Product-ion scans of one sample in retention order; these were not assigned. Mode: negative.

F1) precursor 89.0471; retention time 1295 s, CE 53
71.0139 | 100; 87.0093 | 69

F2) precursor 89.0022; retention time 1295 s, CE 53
71.0140 | 100; 72.9934 | 19; 87.0094 | 74

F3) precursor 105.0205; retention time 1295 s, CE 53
59.0136 | 100; 81.9450 | 77; 91.9746 | 97

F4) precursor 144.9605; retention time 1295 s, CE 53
60.2010 | 76; 61.2781 | 88; 66.4146 | 81; 66.8889 | 74; 68.1845 | 74; 73.4580 | 80;
111.7927 | 100

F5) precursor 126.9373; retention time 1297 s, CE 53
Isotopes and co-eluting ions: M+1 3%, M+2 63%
50.4272 | 34; 50.7665 | 36; 57.0070 | 43; 74.6785 | 42; 82.9465 | 100; 88.0661 | 45;
92.5939 | 48

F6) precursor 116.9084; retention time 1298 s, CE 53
71.0504 | 55; 78.0980 | 35; 99.9269 | 100

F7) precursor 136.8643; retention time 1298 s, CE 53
69.9807 | 34; 93.0354 | 100; 114.9954 | 31; 136.8640 | 83

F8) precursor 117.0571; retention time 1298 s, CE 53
53.9776 | 30; 55.9680 | 28; 73.0293 | 47; 99.9267 | 100; 117.0573 | 54

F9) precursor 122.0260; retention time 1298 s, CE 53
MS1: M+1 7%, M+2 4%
50.0260 | 30; 61.9882 | 68; 94.0307 | 100; 99.0898 | 39; 122.0263 | 51

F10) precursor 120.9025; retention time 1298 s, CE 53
51.6219 | 85; 57.9517 | 88; 91.2663 | 100; 113.3722 | 97

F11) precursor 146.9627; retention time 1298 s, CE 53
61.9883 | 100; 70.6137 | 3; 89.0251 | 4; 90.2714 | 3; 131.7808 | 4; 133.7761 | 3;
140.0525 | 4

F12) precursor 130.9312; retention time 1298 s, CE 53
68.8901 | 87; 85.0666 | 100; 127.1588 | 90

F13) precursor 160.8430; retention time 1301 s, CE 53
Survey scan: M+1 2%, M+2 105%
59.0135 | 12; 73.0293 | 17; 81.8892 | 12; 81.9452 | 13; 123.0984 | 13; 160.8430 | 100

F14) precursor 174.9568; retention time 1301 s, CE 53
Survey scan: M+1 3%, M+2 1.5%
66.0971 | 8; 90.9722 | 59; 91.9725 | 9; 118.9678 | 100; 146.9626 | 77

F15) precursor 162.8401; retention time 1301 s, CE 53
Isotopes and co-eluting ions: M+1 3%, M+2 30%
50.3330 | 14; 51.4782 | 13; 52.4037 | 17; 52.5549 | 13; 65.3541 | 17; 75.2764 | 16;
80.4259 | 19; 94.8267 | 18; 162.8400 | 100

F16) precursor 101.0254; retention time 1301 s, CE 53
52.1314 | 96; 68.3266 | 95; 72.4241 | 88; 74.4253 | 93; 93.6489 | 100

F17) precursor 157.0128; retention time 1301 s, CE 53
54.9918 | 10; 79.9574 | 13; 89.0250 | 100; 91.9743 | 19

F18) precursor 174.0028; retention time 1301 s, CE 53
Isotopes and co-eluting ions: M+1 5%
61.9883 | 100; 68.9610 | 4; 80.0720 | 4; 99.9264 | 6; 126.9007 | 4

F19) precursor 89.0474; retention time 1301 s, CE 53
71.0139 | 100; 72.9931 | 18; 87.0094 | 59

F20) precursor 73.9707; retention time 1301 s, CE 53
58.5091 | 100; 59.5213 | 85; 64.9407 | 90; 67.4094 | 92

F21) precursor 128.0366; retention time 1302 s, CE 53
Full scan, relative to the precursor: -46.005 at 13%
60.1536 | 74; 77.2498 | 100; 104.8708 | 95

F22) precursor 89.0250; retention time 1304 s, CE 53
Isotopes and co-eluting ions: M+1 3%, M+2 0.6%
71.0140 | 2; 87.0097 | 2; 89.0252 | 100

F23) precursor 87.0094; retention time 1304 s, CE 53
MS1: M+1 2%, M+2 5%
68.8011 | 18; 71.5371 | 21; 87.0093 | 100

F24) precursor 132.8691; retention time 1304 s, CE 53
59.2641 | 8; 62.7900 | 8; 66.3809 | 7; 75.9504 | 8; 90.7470 | 8; 98.4802 | 9;
104.6042 | 7; 105.5882 | 8; 118.4285 | 8; 119.5100 | 9; 120.9646 | 9; 132.8691 | 100

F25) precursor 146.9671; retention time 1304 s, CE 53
61.9883 | 100; 87.9260 | 5; 89.0253 | 5; 102.9498 | 4; 111.8842 | 4

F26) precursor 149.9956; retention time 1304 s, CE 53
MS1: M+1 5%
50.1192 | 63; 51.5768 | 62; 79.3107 | 72; 106.0056 | 100; 118.5668 | 88

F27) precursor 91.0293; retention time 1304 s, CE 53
58.0384 | 39; 58.0786 | 48; 62.9822 | 47; 91.0297 | 100

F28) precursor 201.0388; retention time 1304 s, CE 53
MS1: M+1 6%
55.0278 | 19; 89.0252 | 100; 109.8764 | 24; 109.8839 | 23; 115.0236 | 24

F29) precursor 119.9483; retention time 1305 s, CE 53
54.1325 | 17; 61.9882 | 100; 63.3754 | 20; 67.6039 | 21; 68.4462 | 18; 75.7014 | 19;
100.7520 | 21

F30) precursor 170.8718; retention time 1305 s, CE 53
51.9466 | 97; 52.1689 | 74; 53.6784 | 82; 106.3950 | 100; 111.7623 | 93; 139.5897 | 99

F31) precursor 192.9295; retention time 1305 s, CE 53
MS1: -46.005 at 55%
69.0825 | 66; 91.9747 | 100; 141.9254 | 69; 179.2060 | 75

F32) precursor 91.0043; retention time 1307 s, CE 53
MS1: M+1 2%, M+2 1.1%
54.1419 | 89; 68.0180 | 100; 71.1783 | 100; 73.1905 | 97

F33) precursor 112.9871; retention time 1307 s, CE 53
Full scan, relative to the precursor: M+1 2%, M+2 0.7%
54.1343 | 7; 56.5564 | 7; 64.8282 | 8; 68.9958 | 100; 75.3023 | 9; 96.5414 | 8

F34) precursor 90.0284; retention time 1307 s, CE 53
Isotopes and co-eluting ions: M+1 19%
54.6687 | 4; 56.6020 | 4; 56.7684 | 4; 56.8503 | 4; 67.6115 | 5; 69.6594 | 5;
72.0171 | 5; 85.3621 | 5; 90.0284 | 100

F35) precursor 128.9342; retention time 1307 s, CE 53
51.0646 | 23; 51.1231 | 24; 56.2668 | 25; 61.0148 | 25; 67.5222 | 27; 84.9436 | 100;
126.2208 | 31

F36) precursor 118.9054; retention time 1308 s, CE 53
59.0138 | 100; 63.9070 | 82; 83.3286 | 75; 91.1393 | 81

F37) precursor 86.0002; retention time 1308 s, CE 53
50.4372 | 43; 55.2805 | 46; 63.5359 | 44; 75.4458 | 50; 86.0001 | 100

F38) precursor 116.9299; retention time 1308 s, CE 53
71.0502 | 54; 73.0296 | 63; 99.9267 | 100; 116.9301 | 84

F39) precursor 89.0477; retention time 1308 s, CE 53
71.0140 | 100; 87.0092 | 57

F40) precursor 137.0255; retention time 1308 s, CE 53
61.2535 | 23; 70.0755 | 27; 90.4483 | 27; 93.0354 | 100; 101.2589 | 27

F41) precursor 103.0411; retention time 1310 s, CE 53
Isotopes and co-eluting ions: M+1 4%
57.0343 | 67; 59.0136 | 89; 73.0296 | 62; 103.0413 | 100

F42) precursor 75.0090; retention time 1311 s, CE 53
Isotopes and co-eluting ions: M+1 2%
53.1731 | 8; 57.8760 | 10; 75.0090 | 100

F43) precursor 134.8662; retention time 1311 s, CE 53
61.9480 | 10; 71.0559 | 10; 89.0251 | 19; 123.1295 | 10; 134.8668 | 100

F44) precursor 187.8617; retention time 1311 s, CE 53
61.9881 | 100; 75.9206 | 59; 112.1471 | 59; 141.8692 | 84; 159.8802 | 76; 185.0399 | 55

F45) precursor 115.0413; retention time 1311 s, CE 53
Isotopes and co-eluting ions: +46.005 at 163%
50.0838 | 100; 58.7246 | 80; 65.4435 | 90; 66.2569 | 78; 84.1337 | 90; 97.5297 | 95;
98.0578 | 89; 105.4743 | 96

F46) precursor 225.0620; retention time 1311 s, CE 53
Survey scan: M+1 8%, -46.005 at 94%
58.0225 | 61; 87.1080 | 70; 91.9490 | 80; 91.9760 | 100; 161.8407 | 86

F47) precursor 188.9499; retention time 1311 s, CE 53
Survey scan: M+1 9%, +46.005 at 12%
50.6984 | 87; 51.1994 | 76; 65.7436 | 86; 81.7440 | 96; 101.5225 | 92; 107.0348 | 98;
118.3917 | 100; 151.5488 | 95

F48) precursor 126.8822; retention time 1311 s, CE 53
51.1973 | 34; 54.7021 | 34; 57.3913 | 36; 70.4495 | 46; 77.8657 | 37; 82.9465 | 100;
85.5621 | 36; 116.9534 | 40

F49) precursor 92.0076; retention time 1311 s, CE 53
63.9158 | 80; 65.4548 | 100

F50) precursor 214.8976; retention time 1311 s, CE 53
60.2412 | 86; 72.1601 | 92; 73.1304 | 73; 77.0530 | 87; 85.7585 | 84; 87.1807 | 84;
88.1123 | 84; 89.2175 | 80; 113.2331 | 100; 166.4190 | 92; 176.4817 | 89; 183.1139 | 85;
203.6360 | 95

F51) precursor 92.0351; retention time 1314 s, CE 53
50.1466 | 6; 53.5303 | 6; 60.2686 | 7; 71.0116 | 6; 72.1216 | 8; 92.0352 | 100

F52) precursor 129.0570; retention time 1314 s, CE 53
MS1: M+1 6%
58.6029 | 39; 61.1893 | 38; 61.2029 | 34; 84.9438 | 100; 91.9750 | 95; 105.4763 | 41;
117.1387 | 41

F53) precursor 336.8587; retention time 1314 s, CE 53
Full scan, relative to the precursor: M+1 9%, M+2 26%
64.6691 | 56; 144.9410 | 65; 159.2382 | 74; 185.0660 | 82; 315.4861 | 89; 323.6012 | 100

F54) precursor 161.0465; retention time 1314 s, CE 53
54.1302 | 90; 63.5018 | 78; 74.8559 | 93; 78.0358 | 95; 120.1998 | 92; 136.5972 | 98;
154.8103 | 100

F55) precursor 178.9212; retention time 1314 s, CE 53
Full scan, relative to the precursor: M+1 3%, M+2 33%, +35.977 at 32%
55.0976 | 52; 57.5318 | 53; 57.9754 | 76; 61.1993 | 50; 67.9616 | 58; 82.1917 | 59;
84.6938 | 58; 93.6560 | 52; 110.3394 | 55; 122.8955 | 100; 161.3531 | 62

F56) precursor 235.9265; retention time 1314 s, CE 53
51.6369 | 64; 51.7903 | 62; 59.5384 | 71; 74.3344 | 72; 107.0049 | 75; 119.0099 | 72;
201.4341 | 100

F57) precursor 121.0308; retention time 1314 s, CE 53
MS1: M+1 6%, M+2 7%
54.8243 | 19; 56.6126 | 21; 61.0457 | 22; 110.1047 | 24; 121.0308 | 100

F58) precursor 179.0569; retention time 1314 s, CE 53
61.9015 | 81; 91.9765 | 99; 99.9166 | 98; 111.8656 | 96; 124.9788 | 97; 169.0023 | 100

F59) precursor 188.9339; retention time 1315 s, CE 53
56.7437 | 53; 72.8020 | 58; 79.1341 | 63; 91.9750 | 100; 111.4817 | 66; 150.1441 | 85

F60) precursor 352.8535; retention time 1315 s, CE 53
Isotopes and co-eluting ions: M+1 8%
81.9734 | 89; 91.9726 | 100; 120.1130 | 93; 207.2203 | 95; 271.8045 | 92

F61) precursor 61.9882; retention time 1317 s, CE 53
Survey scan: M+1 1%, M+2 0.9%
61.9882 | 100

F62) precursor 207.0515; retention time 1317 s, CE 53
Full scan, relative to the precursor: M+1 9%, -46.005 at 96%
58.6896 | 69; 106.8021 | 100; 113.5327 | 79; 115.5648 | 75; 185.8129 | 85

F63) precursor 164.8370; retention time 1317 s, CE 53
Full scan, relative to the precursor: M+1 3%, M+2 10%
51.7723 | 28; 53.0964 | 29; 56.4335 | 31; 69.1508 | 34; 81.1862 | 35; 90.7872 | 39;
118.2408 | 39; 145.8259 | 40; 164.8369 | 100

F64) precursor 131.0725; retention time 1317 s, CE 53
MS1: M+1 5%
53.7141 | 83; 66.7099 | 68; 67.2087 | 65; 84.1139 | 74; 91.9733 | 100; 116.7427 | 90

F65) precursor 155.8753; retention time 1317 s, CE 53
51.5741 | 16; 56.5139 | 13; 57.9755 | 100; 61.4214 | 12; 73.7106 | 11; 86.0006 | 14;
100.2307 | 13; 130.5993 | 13; 155.8750 | 22

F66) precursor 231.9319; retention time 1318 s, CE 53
108.0307 | 89; 150.0912 | 100; 197.0802 | 85; 221.1535 | 85

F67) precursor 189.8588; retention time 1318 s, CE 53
55.4395 | 96; 56.5185 | 76; 57.8005 | 72; 61.1212 | 88; 69.1209 | 82; 72.0281 | 81;
82.5029 | 80; 107.2068 | 84; 112.6999 | 86; 125.7893 | 88; 170.8521 | 100; 184.8483 | 100

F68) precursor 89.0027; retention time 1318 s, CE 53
71.0139 | 100; 72.9933 | 18; 87.0095 | 52

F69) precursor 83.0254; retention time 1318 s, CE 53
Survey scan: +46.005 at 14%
52.4629 | 43; 65.1287 | 41; 72.2232 | 45; 83.0256 | 100

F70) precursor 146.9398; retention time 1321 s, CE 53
54.1464 | 3; 60.6853 | 4; 61.9882 | 100; 67.3873 | 3; 70.6769 | 3; 73.8278 | 3;
89.0249 | 4; 108.6662 | 4

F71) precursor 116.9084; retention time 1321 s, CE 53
71.0505 | 43; 73.0297 | 73; 99.9270 | 100

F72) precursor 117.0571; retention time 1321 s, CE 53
52.9613 | 30; 71.0503 | 57; 73.0296 | 62; 75.8997 | 33; 99.9267 | 100; 117.0573 | 85

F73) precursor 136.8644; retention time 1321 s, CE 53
93.0355 | 100; 114.8509 | 21; 120.9142 | 21; 136.8642 | 79

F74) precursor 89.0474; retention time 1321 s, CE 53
71.0140 | 100; 72.9934 | 14; 87.0094 | 48

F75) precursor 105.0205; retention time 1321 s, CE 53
50.9886 | 82; 53.6861 | 82; 53.9084 | 91; 84.7676 | 95; 98.5006 | 100; 98.5071 | 94

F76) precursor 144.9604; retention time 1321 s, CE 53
67.9006 | 86; 78.9756 | 90; 82.0423 | 81; 83.0504 | 98; 89.9563 | 90; 100.8657 | 83;
101.0432 | 89; 106.0695 | 87; 109.9904 | 100; 128.0282 | 83; 130.0603 | 77; 130.0982 | 92;
135.0051 | 84; 140.0615 | 85

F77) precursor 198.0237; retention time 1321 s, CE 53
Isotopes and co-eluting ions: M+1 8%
50.8858 | 70; 53.6712 | 75; 67.5920 | 89; 67.9575 | 90; 115.1876 | 79; 121.3365 | 95;
144.3257 | 100

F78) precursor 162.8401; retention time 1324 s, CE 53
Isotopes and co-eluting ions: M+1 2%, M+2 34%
59.0698 | 15; 62.8021 | 13; 65.9902 | 13; 99.4859 | 16; 115.5133 | 14; 162.8409 | 100

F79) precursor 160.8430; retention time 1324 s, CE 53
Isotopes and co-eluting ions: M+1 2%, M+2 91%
59.0138 | 18; 67.9537 | 15; 73.0298 | 26; 85.0301 | 16; 120.8818 | 17; 153.1496 | 21;
160.8434 | 100

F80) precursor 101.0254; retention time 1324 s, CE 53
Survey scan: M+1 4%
51.5538 | 60; 72.2361 | 61; 73.0294 | 100; 86.5595 | 64; 95.8041 | 67

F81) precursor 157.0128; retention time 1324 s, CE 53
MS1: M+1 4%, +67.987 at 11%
59.5969 | 18; 71.3915 | 20; 71.7710 | 21; 89.0249 | 100; 91.9733 | 24

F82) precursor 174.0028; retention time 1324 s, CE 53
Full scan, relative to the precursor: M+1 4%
61.9883 | 100; 83.4896 | 6; 99.9270 | 6; 103.0389 | 7; 104.4815 | 6; 111.6091 | 6;
153.5624 | 5

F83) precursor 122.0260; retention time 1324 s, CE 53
61.9882 | 63; 94.0308 | 100; 122.0264 | 78

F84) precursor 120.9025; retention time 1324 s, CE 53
50.4021 | 90; 62.3104 | 78; 72.9613 | 96; 107.4821 | 100

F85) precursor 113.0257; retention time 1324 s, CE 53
51.9350 | 9; 68.9958 | 100; 83.1284 | 10; 109.6712 | 11

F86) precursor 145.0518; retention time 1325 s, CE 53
69.4766 | 86; 74.3510 | 100; 98.6989 | 100

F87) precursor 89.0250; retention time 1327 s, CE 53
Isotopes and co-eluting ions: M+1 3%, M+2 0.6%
71.0139 | 3; 87.0094 | 2; 89.0251 | 100

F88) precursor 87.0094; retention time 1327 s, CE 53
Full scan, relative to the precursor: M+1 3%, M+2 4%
51.4610 | 18; 72.1358 | 22; 87.0092 | 100

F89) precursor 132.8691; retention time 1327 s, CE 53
50.8720 | 8; 57.1193 | 9; 59.4001 | 9; 70.2303 | 10; 82.4360 | 11; 105.3393 | 12;
130.2260 | 12; 132.8692 | 100

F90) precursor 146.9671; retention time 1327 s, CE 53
57.9568 | 3; 61.9882 | 100; 87.9261 | 7; 89.0252 | 6; 91.9745 | 5

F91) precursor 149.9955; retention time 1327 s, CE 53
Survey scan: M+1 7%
66.1471 | 57; 66.8108 | 51; 72.7777 | 51; 149.9957 | 100

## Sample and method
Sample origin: Rattus norvegicus
MS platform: Thermo Q Exactive Orbitrap
Preparation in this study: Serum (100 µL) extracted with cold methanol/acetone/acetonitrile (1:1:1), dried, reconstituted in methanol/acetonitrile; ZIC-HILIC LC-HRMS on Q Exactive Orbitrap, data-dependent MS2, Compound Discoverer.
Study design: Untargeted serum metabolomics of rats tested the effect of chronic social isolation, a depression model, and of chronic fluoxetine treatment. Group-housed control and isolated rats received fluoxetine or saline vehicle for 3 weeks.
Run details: treatment: vehicle (saline); health: chronic social isolation (depression model); time: 3 weeks treatment; material: serum
Title: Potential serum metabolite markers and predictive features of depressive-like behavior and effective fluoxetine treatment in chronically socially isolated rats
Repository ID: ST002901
